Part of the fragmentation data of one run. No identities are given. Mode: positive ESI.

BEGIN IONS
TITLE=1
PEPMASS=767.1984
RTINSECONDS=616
101.069 26
108.082 28
117.091 28
206.137 26
235.027 29
262.838 54
351.223 33
359.237 45
429.287 36
447.288 63
467.315 34
598.403 25
599.410 35
615.062 25
627.429 36
725.491 71
725.838 25
737.521 33
738.529 30
740.504 49
740.847 65
741.168 44
763.100 29
764.174 49
764.516 100
764.859 44
765.187 79
765.512 36
END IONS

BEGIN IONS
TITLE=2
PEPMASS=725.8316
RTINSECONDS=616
81.028 1
99.081 1
108.084 1
117.089 2
157.103 1
247.832 1
267.174 1
305.868 1
389.250 1
438.287 1
447.291 1
467.807 1
496.335 1
505.342 1
554.869 1
679.461 2
685.447 1
686.450 1
722.498 1
723.844 2
724.181 4
725.832 100
END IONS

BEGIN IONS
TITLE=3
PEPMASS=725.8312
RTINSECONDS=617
99.078 1
101.095 1
117.090 1
157.119 1
166.124 1
175.133 1
233.172 1
247.832 1
267.178 1
286.855 1
302.207 1
305.872 1
325.220 1
363.918 1
380.244 1
389.250 1
438.289 1
467.313 1
496.826 1
525.346 1
554.371 1
685.440 1
718.170 1
723.489 1
723.837 3
724.183 4
725.831 100
END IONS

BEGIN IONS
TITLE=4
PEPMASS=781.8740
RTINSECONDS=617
115.077 13
117.088 10
175.132 13
215.149 7
233.814 11
265.206 8
291.844 9
438.784 8
482.814 7
495.311 9
540.340 8
554.361 9
591.378 9
615.500 9
620.288 7
620.404 8
725.499 94
725.831 100
726.167 52
726.504 25
726.835 18
737.506 7
759.541 14
759.850 7
778.557 12
778.865 13
779.848 12
780.219 7
END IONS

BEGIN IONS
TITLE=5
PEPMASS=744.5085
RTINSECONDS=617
175.133 3
503.309 2
640.405 2
677.436 2
722.091 2
723.096 2
725.497 5
725.833 9
726.163 10
726.504 3
740.184 5
740.508 84
740.842 100
741.177 83
741.255 3
741.321 3
741.513 32
741.833 11
742.191 4
742.540 2
742.859 3
744.518 4
END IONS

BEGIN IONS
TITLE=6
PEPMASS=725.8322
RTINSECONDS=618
87.043 1
115.071 1
117.089 1
244.165 1
267.176 2
273.188 1
305.871 2
325.219 2
344.902 1
380.249 1
383.262 1
389.251 1
438.289 1
438.787 1
447.289 1
467.309 1
496.336 1
505.328 1
525.844 1
563.367 1
621.411 1
679.452 1
685.433 1
723.499 1
723.844 2
724.177 3
725.832 100
END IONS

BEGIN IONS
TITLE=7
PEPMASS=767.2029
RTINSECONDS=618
81.067 27
143.102 26
175.133 34
186.128 27
235.164 34
335.222 52
409.264 41
424.274 43
438.290 25
445.272 26
447.300 34
467.312 29
496.323 54
511.340 32
598.901 24
725.495 32
725.822 30
737.511 29
739.745 28
740.500 39
740.840 58
744.504 24
763.511 29
764.189 52
764.513 99
764.850 100
765.178 38
765.263 39
END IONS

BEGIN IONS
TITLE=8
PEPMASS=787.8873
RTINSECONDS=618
117.090 44
124.085 31
363.928 31
407.945 23
444.810 24
475.314 27
504.336 45
505.344 34
554.869 29
661.449 25
700.239 27
712.462 27
713.475 36
731.124 24
737.519 29
781.355 28
783.863 69
784.204 100
784.547 60
784.863 86
785.062 60
785.213 41
785.572 24
786.069 33
787.889 30
END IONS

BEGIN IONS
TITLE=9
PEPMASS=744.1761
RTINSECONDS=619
563.377 2
725.491 8
725.830 6
726.161 2
726.498 4
740.169 45
740.509 97
740.735 2
740.842 100
740.913 3
741.177 41
741.277 2
741.508 18
741.850 4
744.180 8
END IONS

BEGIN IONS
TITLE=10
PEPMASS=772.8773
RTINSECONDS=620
115.071 19
117.087 30
175.136 27
389.244 18
445.286 18
497.697 21
725.825 44
726.171 37
736.305 19
740.552 17
755.852 20
768.846 56
769.064 19
769.178 77
769.526 100
769.847 66
770.055 19
770.190 61
770.528 43
770.877 19
771.268 25
772.878 40
END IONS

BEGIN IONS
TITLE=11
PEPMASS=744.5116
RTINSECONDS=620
99.080 4
101.099 3
186.125 7
218.102 3
247.827 5
454.787 3
511.332 3
533.350 3
619.396 3
679.466 4
700.486 3
725.502 10
725.826 19
726.173 12
726.490 4
735.482 5
740.166 3
740.505 83
740.625 4
740.739 5
740.845 100
741.008 4
741.178 83
741.512 28
741.841 9
742.185 3
742.854 3
744.513 47
END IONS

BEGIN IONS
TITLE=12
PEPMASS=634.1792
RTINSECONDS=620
137.038 10
239.117 13
243.123 13
251.179 12
259.172 12
309.699 10
329.248 10
343.169 10
452.283 14
460.293 10
512.347 10
626.106 11
629.923 15
630.880 12
631.290 13
631.354 68
631.471 16
631.956 31
632.378 13
632.596 10
634.173 100
END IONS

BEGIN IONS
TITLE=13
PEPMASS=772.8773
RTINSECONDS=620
99.076 27
117.089 25
157.121 31
175.132 21
206.139 18
215.150 31
233.172 18
244.171 22
302.212 20
344.897 26
447.291 21
497.336 20
569.882 20
714.473 25
725.497 19
768.846 40
769.033 31
769.191 93
769.271 20
769.525 100
769.850 62
770.121 19
770.196 56
770.530 65
770.633 20
772.878 66
END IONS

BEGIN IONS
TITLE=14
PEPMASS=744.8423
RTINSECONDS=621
108.079 8
117.089 12
157.092 9
207.016 7
214.135 15
257.831 8
485.275 8
553.877 9
627.009 7
666.495 11
725.497 53
725.830 30
726.161 20
726.491 20
737.519 7
740.516 9
740.843 51
741.178 100
741.505 54
741.846 25
741.988 9
742.171 8
742.839 13
743.248 18
744.846 94
END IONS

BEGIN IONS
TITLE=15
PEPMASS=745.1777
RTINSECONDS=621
117.089 10
319.808 11
383.257 8
523.822 8
584.406 7
640.424 10
678.001 7
681.740 8
706.880 7
707.467 8
725.496 56
725.830 19
726.169 28
726.497 26
735.487 9
738.510 8
741.166 40
741.504 30
741.840 8
742.190 8
742.524 15
742.862 18
743.243 16
743.533 19
745.176 100
END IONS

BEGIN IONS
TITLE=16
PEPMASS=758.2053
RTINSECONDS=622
108.087 23
117.091 29
206.138 20
273.182 18
297.213 16
325.217 40
433.339 16
456.321 23
467.311 18
477.298 17
496.327 27
525.350 18
589.477 45
680.466 17
737.486 22
738.524 18
740.173 39
752.525 18
754.847 51
755.182 100
755.523 99
755.852 40
756.034 37
756.205 29
756.523 31
758.205 26
END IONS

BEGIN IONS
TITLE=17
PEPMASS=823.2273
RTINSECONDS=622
337.010 4
531.363 5
663.451 4
684.439 3
725.495 6
725.785 3
745.142 5
770.537 7
774.194 4
774.536 7
774.903 4
775.201 3
775.997 3
778.741 4
801.769 3
803.871 4
806.397 3
811.325 6
818.876 5
819.209 4
819.574 4
820.069 5
820.258 3
820.566 6
820.888 4
821.239 10
821.593 11
823.233 100
END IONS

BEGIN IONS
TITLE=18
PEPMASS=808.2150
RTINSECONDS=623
99.080 18
175.127 11
271.152 9
305.875 9
429.279 10
477.309 9
641.505 13
654.422 9
726.168 12
755.876 10
759.846 16
760.178 12
778.273 11
788.870 10
789.213 20
791.293 10
803.876 59
804.217 100
804.553 45
804.894 36
805.453 10
805.546 20
806.041 14
806.561 46
808.216 100
END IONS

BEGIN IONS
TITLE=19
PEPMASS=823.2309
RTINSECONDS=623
137.064 4
296.868 4
325.885 4
381.235 6
396.278 4
431.940 4
460.653 5
525.322 5
669.460 4
679.428 4
764.185 8
772.711 5
774.527 17
774.870 6
775.192 6
803.884 6
815.589 5
818.820 4
819.570 11
820.105 5
820.271 5
820.370 4
820.567 5
821.210 6
821.249 8
821.502 4
821.574 13
823.226 100
END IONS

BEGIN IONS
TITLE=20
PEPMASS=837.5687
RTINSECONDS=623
177.148 4
195.102 4
217.105 4
373.245 5
381.759 4
463.289 4
467.810 5
501.997 5
613.413 4
725.509 9
725.837 8
745.512 5
760.184 6
769.949 4
779.203 6
779.534 5
833.222 9
833.585 8
834.114 6
834.585 8
835.104 5
835.147 5
835.934 9
837.571 100
END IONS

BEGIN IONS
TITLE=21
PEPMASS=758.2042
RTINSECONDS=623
247.835 34
281.861 27
331.212 32
363.908 29
447.299 33
488.316 32
505.331 34
738.497 26
738.560 26
740.181 34
754.505 37
754.764 26
754.852 100
755.046 27
755.187 86
755.521 82
756.040 32
756.460 35
756.524 35
758.207 95
END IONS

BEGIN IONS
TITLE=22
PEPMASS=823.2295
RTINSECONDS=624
117.092 12
237.154 4
270.234 4
433.270 4
504.328 4
725.490 5
727.156 5
737.509 5
742.572 4
745.186 5
759.858 4
764.496 8
768.855 4
774.541 7
774.856 4
776.659 4
794.223 4
797.521 4
803.876 5
812.139 4
819.567 4
819.885 5
820.111 6
821.072 5
821.245 5
821.452 6
821.586 23
823.233 100
END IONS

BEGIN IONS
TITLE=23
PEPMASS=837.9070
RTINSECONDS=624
81.069 8
173.075 6
198.139 4
251.086 4
264.174 4
315.877 4
331.208 6
383.260 4
480.226 4
595.071 5
726.494 5
740.690 5
755.522 4
759.513 7
759.847 4
778.533 5
789.184 5
807.570 5
822.894 5
833.624 4
834.234 4
834.566 5
835.092 11
835.596 16
835.919 12
836.096 6
836.253 7
837.901 100
END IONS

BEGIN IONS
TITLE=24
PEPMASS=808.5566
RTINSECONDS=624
215.145 6
253.844 5
361.214 5
431.272 6
447.290 7
612.397 7
663.438 6
725.677 5
726.510 7
759.515 8
759.856 7
774.205 6
786.836 5
788.883 8
789.206 10
789.525 12
802.732 5
803.595 8
804.209 8
804.544 15
804.878 8
805.072 6
805.527 10
805.580 21
806.055 7
806.566 30
806.896 14
808.551 100
END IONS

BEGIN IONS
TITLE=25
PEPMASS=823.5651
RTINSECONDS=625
144.907 5
145.127 5
158.124 6
173.100 9
203.023 6
219.136 7
273.198 5
331.207 5
371.239 5
440.273 4
504.311 4
681.707 5
725.497 5
759.850 6
769.186 9
774.205 5
774.530 11
781.511 5
808.053 5
820.085 12
820.528 6
820.567 7
820.908 6
821.245 8
821.568 25
821.646 5
821.915 11
823.560 100
END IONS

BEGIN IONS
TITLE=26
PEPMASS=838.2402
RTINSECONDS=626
173.057 4
249.159 4
329.191 5
402.261 4
439.780 4
480.987 4
487.326 4
495.325 4
525.354 6
725.842 4
759.937 4
774.858 4
778.537 6
789.108 5
798.045 4
812.644 4
822.903 4
823.245 5
834.078 4
834.128 5
834.609 5
835.086 4
835.253 4
835.595 14
836.091 27
836.257 5
836.581 9
838.237 100
END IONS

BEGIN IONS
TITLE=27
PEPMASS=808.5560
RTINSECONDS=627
258.169 3
281.847 5
311.206 3
324.874 4
331.210 3
458.813 4
467.311 4
482.311 3
506.321 4
570.387 5
591.362 3
637.381 4
656.947 4
725.838 5
755.843 4
785.549 4
789.219 5
800.660 3
804.214 4
804.557 7
804.878 9
805.216 6
805.546 9
805.596 4
806.074 4
806.579 9
806.901 13
808.558 100
END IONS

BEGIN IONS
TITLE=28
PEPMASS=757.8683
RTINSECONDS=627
99.079 31
115.075 84
137.113 31
159.137 32
178.917 32
267.183 43
281.851 38
335.216 35
363.914 33
389.264 35
460.307 59
467.309 36
496.330 42
526.346 41
547.362 39
621.421 51
634.433 33
677.435 35
718.729 39
725.509 31
754.180 57
754.504 100
754.852 36
755.183 93
755.515 78
755.651 48
755.849 41
756.046 51
END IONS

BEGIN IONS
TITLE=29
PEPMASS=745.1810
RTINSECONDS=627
99.075 2
101.097 2
117.089 4
175.134 3
233.172 2
244.159 2
247.826 3
302.211 3
325.218 5
383.267 2
409.278 2
447.301 2
467.315 2
496.334 4
505.338 3
621.409 3
679.469 2
703.966 2
725.836 3
726.158 2
726.835 2
735.520 2
738.457 2
741.164 2
742.859 2
743.186 6
743.516 5
745.179 100
END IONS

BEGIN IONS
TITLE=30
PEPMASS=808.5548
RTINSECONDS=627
101.095 3
160.129 2
173.108 2
176.136 2
253.845 3
258.173 2
302.232 2
325.213 3
433.273 2
509.348 3
512.696 3
562.872 3
569.383 2
670.712 3
723.695 3
725.500 2
759.518 8
786.906 3
804.233 3
804.555 4
804.875 3
805.086 3
805.570 2
805.627 2
806.079 4
806.577 16
806.900 5
808.555 100
END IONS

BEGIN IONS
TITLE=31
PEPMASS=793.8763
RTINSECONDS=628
175.134 9
238.957 7
255.158 7
315.879 8
331.222 8
373.234 13
471.323 8
489.375 8
509.237 8
533.709 8
567.367 7
623.077 8
737.531 7
745.565 9
759.516 7
759.845 10
764.151 7
774.526 20
774.860 15
786.872 10
789.533 25
789.870 17
790.212 37
790.559 14
791.635 8
791.867 8
792.231 21
793.883 100
END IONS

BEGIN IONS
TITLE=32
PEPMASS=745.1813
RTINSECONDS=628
108.084 1
117.090 2
175.132 2
215.143 2
244.165 1
247.841 2
286.859 2
325.225 2
337.235 1
408.261 1
409.268 1
445.266 2
467.810 1
526.352 1
554.373 1
554.872 1
725.500 2
726.157 1
737.512 1
741.834 1
742.520 2
742.593 1
743.186 5
743.519 4
743.565 2
745.179 100
END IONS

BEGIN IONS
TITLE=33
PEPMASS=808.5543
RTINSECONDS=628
117.087 4
232.030 3
266.189 3
273.190 5
307.954 3
388.243 3
474.326 3
534.307 3
540.869 3
554.368 3
641.444 5
759.505 5
759.860 10
760.196 7
760.852 4
767.486 3
779.500 4
792.434 3
798.772 3
803.474 4
804.576 7
805.064 4
805.577 7
806.052 5
806.572 10
806.858 3
806.894 5
808.554 100
END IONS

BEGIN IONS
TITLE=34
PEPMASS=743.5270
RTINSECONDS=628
101.094 17
186.124 20
195.154 21
305.870 37
364.250 14
409.264 32
448.296 14
466.299 13
563.388 19
680.454 16
726.157 25
739.398 13
739.994 27
740.046 16
740.168 65
740.254 22
740.349 18
740.507 100
740.831 37
741.181 29
741.508 23
741.931 16
743.523 49
END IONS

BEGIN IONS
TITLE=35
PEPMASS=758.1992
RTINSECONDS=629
101.069 26
101.094 34
175.130 34
331.223 23
339.904 24
371.243 27
403.280 26
431.276 41
496.330 46
505.328 26
525.855 26
708.864 23
723.484 30
740.526 39
740.757 28
748.513 23
753.242 27
753.553 23
754.535 35
754.851 100
754.940 24
755.173 26
755.525 33
755.849 24
758.193 96
END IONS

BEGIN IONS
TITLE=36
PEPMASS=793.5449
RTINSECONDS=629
235.166 4
267.173 3
447.295 4
486.351 3
489.857 4
714.059 3
725.495 4
731.113 4
744.848 6
754.397 3
759.534 4
774.517 4
774.865 4
789.536 20
789.872 31
790.528 5
790.584 9
790.782 6
790.868 4
791.131 4
791.210 8
791.429 6
791.547 5
791.887 4
793.548 100
END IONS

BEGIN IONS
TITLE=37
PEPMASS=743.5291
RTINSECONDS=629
87.043 30
117.091 67
302.206 41
305.222 36
331.239 49
364.250 33
438.288 42
441.286 43
447.289 55
467.308 38
563.382 34
612.421 31
619.407 34
660.456 31
679.477 36
680.514 33
726.164 35
726.500 33
737.482 31
738.507 61
740.172 100
740.519 88
740.848 69
741.014 36
741.178 50
741.533 57
743.526 67
END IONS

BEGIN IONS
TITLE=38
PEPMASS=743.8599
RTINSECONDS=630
99.080 30
175.135 40
247.828 38
389.773 36
438.284 41
460.654 31
495.321 56
505.333 48
525.860 30
554.362 31
563.394 44
603.409 33
661.454 31
725.503 34
737.518 47
738.514 31
739.821 37
740.177 41
740.242 36
740.361 32
740.505 100
740.759 43
740.843 58
741.028 40
741.178 53
END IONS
